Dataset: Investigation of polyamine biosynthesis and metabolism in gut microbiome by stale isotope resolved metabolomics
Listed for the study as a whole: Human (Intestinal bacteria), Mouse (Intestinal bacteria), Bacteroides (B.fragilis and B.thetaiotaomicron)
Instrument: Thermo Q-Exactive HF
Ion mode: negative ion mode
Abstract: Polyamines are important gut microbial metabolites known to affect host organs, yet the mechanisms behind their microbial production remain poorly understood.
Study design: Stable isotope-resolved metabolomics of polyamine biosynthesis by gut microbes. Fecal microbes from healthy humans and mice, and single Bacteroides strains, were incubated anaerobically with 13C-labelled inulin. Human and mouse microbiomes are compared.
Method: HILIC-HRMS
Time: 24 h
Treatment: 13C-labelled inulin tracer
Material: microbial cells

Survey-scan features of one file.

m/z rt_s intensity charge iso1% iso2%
78.9568 727 1.7e6 - - -
165.0383 727 1.5e6 - - -
311.0350 727 1.1e6 1 11 11
171.1364 727 1.0e6 1 8 -
87.0428 727 8.8e5 - - -
93.0322 727 7.6e5 - - -
59.0118 727 7.6e5 - - -
212.0725 727 4.5e5 1 14 -
91.0197 727 5.6e6 - - -
61.9862 727 3.5e6 - - -
61.9944 727 2.2e6 - - -
88.9857 727 1.2e6 1 2 -
94.9782 727 6.9e5 - - -
75.0065 727 5.0e5 - - -
96.9673 729 8.7e6 - - -
61.9862 729 3.4e6 - - -
91.0197 729 3.1e6 - - -
101.0584 729 1.8e6 - - -
65.0124 729 1.5e6 - - -
88.9857 729 8.5e5 - - -
84.0068 729 8.5e5 - - -
61.9946 729 1.0e6 - - -
168.9786 730 5.1e6 - - -
61.9862 730 1.8e6 - - -
96.9672 731 9.3e6 - - -
101.0584 731 1.9e6 - - -
78.9568 731 1.1e6 - - -
96.9673 732 8.4e6 - - -
168.9786 732 5.6e6 - - -
91.0197 732 3.7e6 - - -
115.0740 732 1.6e6 1 7 -
165.0383 732 1.3e6 - - -
93.0322 732 6.4e5 - - -
121.0271 732 6.2e5 - - -
143.1053 732 6.0e5 - - -
61.9946 733 8.5e5 - - -
61.9863 733 2.3e6 - - -
84.0068 733 6.2e5 - - -
68.9936 734 1.0e6 - - -
88.9857 734 6.2e5 - - -
121.0271 734 4.7e5 - - -
87.0428 734 4.7e5 - - -
311.0350 735 1.5e6 1 12 9
398.0120 735 6.6e5 - - -
143.1052 735 5.3e5 - - -
168.9786 736 4.8e6 - - -
167.9944 736 1.3e6 - - -
84.0068 736 7.0e5 - - -
61.9947 736 8.1e5 - - -
61.9862 737 2.7e6 - - -
61.9944 737 2.1e6 - - -
59.0118 737 8.8e5 1 7 -
65.0124 738 2.2e6 1 4 -
88.9857 738 1.6e6 - - -
165.0383 738 1.4e6 - - -
209.9969 738 1.1e6 - - -
112.9832 738 4.5e5 - - -
96.9672 738 1.2e7 - - -
91.0197 738 5.5e6 1 2 3
61.9862 738 3.3e6 1 3 -
101.0584 738 2.7e6 - - -
68.9936 738 1.9e6 - - -
61.9946 738 1.6e6 - - -
78.9568 738 1.6e6 - - -
93.0322 738 9.0e5 - - -
84.0068 738 8.3e5 1 4 -
87.0428 738 8.2e5 1 6 8
96.9672 740 5.9e6 - - -
78.9568 740 6.8e5 - - -
121.0270 740 6.6e5 1 10 -
59.0118 740 5.1e5 - - -
61.9946 740 1.1e6 - - -
96.9578 741 4.3e6 - - -
259.9338 742 1.1e6 - - -
88.9857 743 2.2e6 - - -
98.9535 743 5.1e5 - - -
101.0584 744 1.7e6 - - -
59.0118 744 5.4e5 - - -
289.9443 744 4.8e5 - - -
96.9672 744 5.7e6 - - -
68.9936 744 1.3e6 - - -
78.9568 744 6.7e5 - - -
121.0271 744 5.8e5 - - -
88.9857 745 5.3e6 - - -
101.0584 745 2.0e6 - - -
65.0124 745 1.8e6 - - -
59.0118 745 7.2e5 - - -
59.0118 745 5.3e5 - - -
98.9535 746 1.9e6 - - -
84.0068 746 5.2e5 - - -
88.9857 747 4.5e6 1 3 -
101.0584 747 1.5e6 - - -
65.0124 747 1.5e6 - - -
194.9333 748 7.1e5 - - -
194.9154 748 5.5e5 - - -
68.9935 749 9.9e5 - - -
196.9206 751 9.5e6 - - -
88.9857 751 5.9e6 - - -
91.0197 751 5.1e6 - - -
101.0584 751 2.9e6 - - -
61.9862 751 2.6e6 - - -
65.0124 751 2.1e6 - - -
115.0740 751 2.0e6 - - -
97.9571 751 2.0e6 - - -
68.9936 751 1.9e6 - - -
196.9287 751 1.6e6 - - -
195.9243 751 1.5e6 - - -
165.0383 751 1.4e6 - - -
176.9143 751 1.1e6 - - -
84.0068 751 1.1e6 - - -
171.1364 751 9.6e5 - - -
59.0118 751 8.7e5 - - -
87.0428 751 8.5e5 - - -
78.9568 751 7.6e5 - - -
112.9831 751 5.3e5 - - -
88.9856 753 3.5e6 - - -
101.0583 753 2.5e6 - - -
68.9935 753 1.7e6 - - -
97.9570 753 1.6e6 - - -
65.0124 753 1.6e6 - - -
59.0118 753 6.8e5 - - -
138.9681 753 5.0e5 - - -
194.9323 754 5.6e5 - - -
115.0740 754 1.2e6 - - -
61.9862 755 1.3e6 - - -
59.0118 757 6.2e5 - - -
168.9609 757 1.1e6 - - -
216.9068 757 7.3e5 - - -
62.9952 758 1.3e6 - - -
194.9341 758 8.7e5 - - -
88.9857 759 3.0e6 - - -
61.9863 759 2.9e6 - - -
101.0584 759 2.9e6 - - -
65.0124 759 2.0e6 1 4 -
68.9936 759 1.9e6 - - -
209.9970 759 1.1e6 - - -
184.9558 760 1.0e6 1 3 -
91.0197 761 6.5e6 1 2 3
96.9671 761 5.1e6 - - -
88.9857 761 3.9e6 - - -
87.0428 761 1.0e6 - - -
96.9611 761 1.0e6 - - -
96.9323 761 1.0e6 - - -
93.0323 761 9.2e5 - - -
94.9783 761 6.3e5 - - -
115.0740 762 1.7e6 - - -
68.9936 763 1.1e6 - - -
59.0118 763 5.6e5 - - -
101.0584 763 1.4e6 - - -
61.9944 763 1.3e6 - - -
65.0124 766 1.5e6 1 4 -
88.9857 767 4.1e6 1 3 -
101.0584 767 2.4e6 - - -
61.9944 767 1.9e6 - - -
115.0740 767 1.8e6 - - -
68.9936 767 1.7e6 - - -
84.0068 767 7.9e5 - - -
78.9568 767 7.7e5 - - -
264.9400 767 7.5e5 1 8 9
121.0270 767 7.5e5 - - -
143.1052 767 7.4e5 - - -
93.0322 767 7.0e5 - - -
59.0118 767 6.8e5 1 6 -
61.9946 767 9.3e5 - - -
96.9672 770 3.5e6 - - -
88.9857 770 2.7e6 - - -
115.0740 770 1.2e6 - - -
68.9936 770 1.2e6 - - -
59.0118 770 6.2e5 - - -
227.9616 770 5.2e5 - - -
65.0124 770 1.5e6 - - -
91.0197 771 2.4e6 - - -
96.9672 773 3.8e6 - - -
88.9857 773 2.6e6 - - -
115.0740 773 1.2e6 - - -
65.0124 773 1.6e6 - - -
115.0740 774 1.2e6 - - -
88.9857 774 2.1e6 - - -
91.0197 775 2.7e6 - - -
88.9857 775 2.4e6 - - -
65.0124 775 1.2e6 - - -
61.9946 775 9.7e5 - - -
93.0322 775 4.8e5 - - -
78.9568 775 4.5e5 - - -
61.9946 777 9.2e5 - - -
96.9672 778 4.9e6 - - -
88.9857 778 3.1e6 - - -
96.9577 778 2.8e6 - - -
91.0197 779 4.0e6 1 2 -
115.0740 779 1.6e6 - - -
68.9936 779 1.5e6 - - -
61.9944 779 1.5e6 - - -
65.0124 779 1.4e6 - - -
93.0322 779 6.6e5 - - -
143.1052 779 5.7e5 - - -
88.9857 780 2.8e6 - - -
96.9577 780 2.6e6 - - -
68.9936 780 1.4e6 - - -
78.9568 780 6.3e5 - - -
88.9857 782 2.1e6 - - -
59.0118 782 6.2e5 - - -
112.9348 782 4.6e5 - - -
61.9945 783 1.1e6 - - -
96.9673 783 3.5e6 - - -
88.9857 783 2.1e6 - - -
93.0322 783 5.9e5 - - -
96.9672 787 4.4e6 - - -
91.0197 787 4.3e6 - - -
88.9857 787 2.5e6 - - -
65.0124 787 1.5e6 - - -
115.0740 787 1.3e6 - - -
93.0322 787 6.9e5 - - -
59.0118 787 6.0e5 - - -
61.9946 787 9.9e5 - - -
310.9986 788 6.2e5 1 11 -
175.0222 788 6.3e5 1 8 -
91.0197 789 3.6e6 - - -
115.0740 789 1.4e6 - - -
68.9936 789 1.4e6 - - -
61.9944 789 1.3e6 - - -
59.0118 789 6.9e5 1 7 -
84.0068 789 6.6e5 - - -
84.0068 790 5.0e5 - - -
68.9935 791 2.0e6 1 2 -
91.0197 791 6.0e6 - - -
96.9672 791 5.7e6 - - -
88.9857 791 3.7e6 - - -
93.0322 791 9.3e5 - - -
87.0428 791 8.7e5 - - -
78.9568 791 7.2e5 - - -
96.9672 793 6.8e6 - - -
101.0584 793 3.1e6 - - -
96.9577 793 2.3e6 - - -
68.9936 793 2.1e6 - - -
65.0124 793 2.1e6 1 4 -
115.0740 793 1.9e6 - - -
209.9969 793 1.2e6 1 6 -
87.0428 793 9.1e5 - - -
59.0118 793 8.4e5 - - -
78.9568 793 8.3e5 - - -
121.0270 793 7.5e5 - - -
94.9782 793 7.0e5 - - -
112.9832 793 4.8e5 - - -
232.9228 794 1.2e6 - - -
91.0197 795 6.0e6 - - -
96.9672 795 5.8e6 - - -
61.9862 795 3.7e6 - - -
88.9857 795 3.0e6 - - -
65.0124 795 1.7e6 - - -
88.9857 796 1.6e6 - - -
115.0740 797 1.8e6 - - -
143.1052 797 6.7e5 - - -
65.0124 799 1.7e6 - - -
96.9672 799 3.8e6 - - -
88.9857 799 2.1e6 - - -
68.9936 799 1.5e6 - - -
143.1052 799 6.1e5 - - -
87.0428 799 5.7e5 - - -
91.0197 800 4.8e6 - - -
93.0322 800 7.0e5 - - -
59.0118 800 6.3e5 - - -
96.9672 801 2.9e6 - - -
68.9936 801 1.1e6 - - -
61.9946 802 9.6e5 - - -
96.9672 802 6.1e6 - - -
61.9862 802 3.9e6 - - -
88.9857 802 3.0e6 1 3 -
65.0124 802 2.5e6 - - -
93.0322 802 1.0e6 1 7 -
59.0118 802 9.2e5 - - -
87.0428 802 8.8e5 - - -
112.9348 802 5.6e5 - - -
167.9944 803 1.4e6 - - -
91.0197 805 4.8e6 - - -
96.9672 805 3.7e6 - - -
68.9936 805 1.4e6 - - -
96.9577 805 1.0e6 - - -
84.0068 805 6.6e5 - - -
88.9857 808 1.3e6 - - -
59.0118 808 5.5e5 - - -
121.0270 809 5.7e5 - - -
93.0322 810 5.4e5 - - -
84.0068 810 5.0e5 1 6 -
68.9936 810 1.1e6 - - -
121.0271 812 7.9e5 - - -
157.1209 812 5.1e5 - - -
96.9673 812 4.7e6 - - -
61.9863 812 4.0e6 1 2 -
101.0584 812 3.0e6 1 5 -
115.0740 812 2.1e6 - - -
171.1364 812 1.0e6 - - -
93.0323 812 9.7e5 - - -
87.0429 812 8.4e5 - - -
143.1052 812 6.9e5 - - -
94.9783 812 6.8e5 - - -
112.9348 812 6.2e5 - - -
78.9568 812 5.9e5 - - -
194.9439 812 5.2e5 - - -
65.0124 814 2.0e6 - - -
61.9946 815 1.1e6 - - -
200.9508 815 7.0e5 - - -
59.0118 817 5.3e5 - - -
68.9936 818 1.3e6 - - -
88.9857 818 1.5e6 - - -
84.0068 818 6.5e5 - - -
93.0322 818 5.7e5 - - -
143.1052 818 4.8e5 - - -
91.0197 819 3.9e6 - - -
68.9936 819 1.3e6 - - -
59.0118 819 5.8e5 - - -
96.9673 820 2.2e6 - - -
65.0124 821 1.4e6 - - -
68.9936 821 1.2e6 - - -
88.9857 821 1.1e6 - - -
59.0118 821 6.0e5 - - -
62.9952 822 9.1e5 - - -
143.1052 822 5.6e5 - - -
68.9936 823 1.1e6 - - -
88.9857 823 9.8e5 - - -
61.9946 824 1.1e6 - - -
96.9577 824 6.3e5 - - -
91.0197 825 4.8e6 - - -
96.9672 825 3.8e6 - - -
115.0740 825 1.5e6 - - -
65.0124 825 1.5e6 - - -
191.0172 825 9.1e5 - - -
93.0322 825 8.0e5 - - -
59.0118 825 7.0e5 1 6 2
78.9568 825 4.5e5 - - -
248.0209 825 4.5e5 - - -
93.0322 825 5.4e5 - - -
61.9946 826 9.9e5 - - -
68.9936 827 1.3e6 - - -
131.0801 827 5.8e5 - - -
59.0118 827 4.5e5 - - -
96.9672 829 2.6e6 - - -
88.9857 829 1.1e6 - - -
84.0068 829 6.5e5 - - -
93.0322 830 5.8e5 1 10 -
68.9935 830 1.6e6 - - -
91.0197 830 4.1e6 - - -
61.9862 830 3.0e6 - - -
65.0124 830 1.8e6 - - -
88.9857 830 1.5e6 - - -
59.0118 830 7.5e5 1 5 -
91.0197 833 5.4e6 - - -
96.9672 833 3.9e6 - - -
61.9862 833 3.1e6 - - -
101.0584 833 2.6e6 - - -
68.9936 833 2.0e6 - - -
115.0740 833 1.7e6 - - -
96.9577 833 7.6e5 - - -
87.0428 833 7.5e5 1 6 -
59.0118 833 7.5e5 - - -
84.0068 833 7.2e5 - - -
94.9782 833 5.2e5 - - -
131.0801 836 5.7e5 - - -
93.0322 836 4.7e5 - - -
115.0740 837 1.4e6 - - -
202.9122 837 7.2e5 1 4 14
143.1052 837 7.2e5 - - -
121.0270 837 6.9e5 - - -
59.0118 837 5.7e5 - - -
91.0197 838 4.3e6 - - -
96.9672 838 2.8e6 - - -
68.9936 838 1.5e6 - - -
84.0068 838 6.4e5 - - -
121.0270 838 6.3e5 - - -
96.9672 841 2.9e6 - - -
91.0197 841 4.0e6 - - -
115.0740 841 1.6e6 - - -
65.0124 841 1.5e6 - - -
68.9936 841 1.4e6 - - -
88.9857 841 1.2e6 - - -
170.9401 842 1.4e6 - - -
121.0271 842 6.5e5 - - -
84.0068 842 5.9e5 1 5 -
96.9672 844 3.1e6 - - -
61.9862 844 3.0e6 - - -
68.9936 844 1.5e6 - - -
88.9857 844 1.3e6 - - -
87.0428 844 7.5e5 - - -
84.0068 844 7.2e5 - - -
59.0118 844 6.1e5 - - -
91.0197 844 4.3e6 - - -
91.0197 845 3.0e6 - - -
121.0270 845 5.0e5 - - -
61.9945 846 1.1e6 - - -
68.9935 847 8.2e5 - - -
61.9944 847 1.2e6 - - -
91.0197 848 4.5e6 - - -
61.9945 848 1.6e6 - - -
68.9936 848 1.5e6 - - -
115.0740 848 1.4e6 - - -
93.0322 848 6.1e5 - - -
65.0124 850 1.3e6 - - -
115.0740 850 1.4e6 - - -
61.9946 851 1.0e6 - - -
65.0124 852 1.4e6 1 4 -
88.9857 852 1.3e6 1 3 -
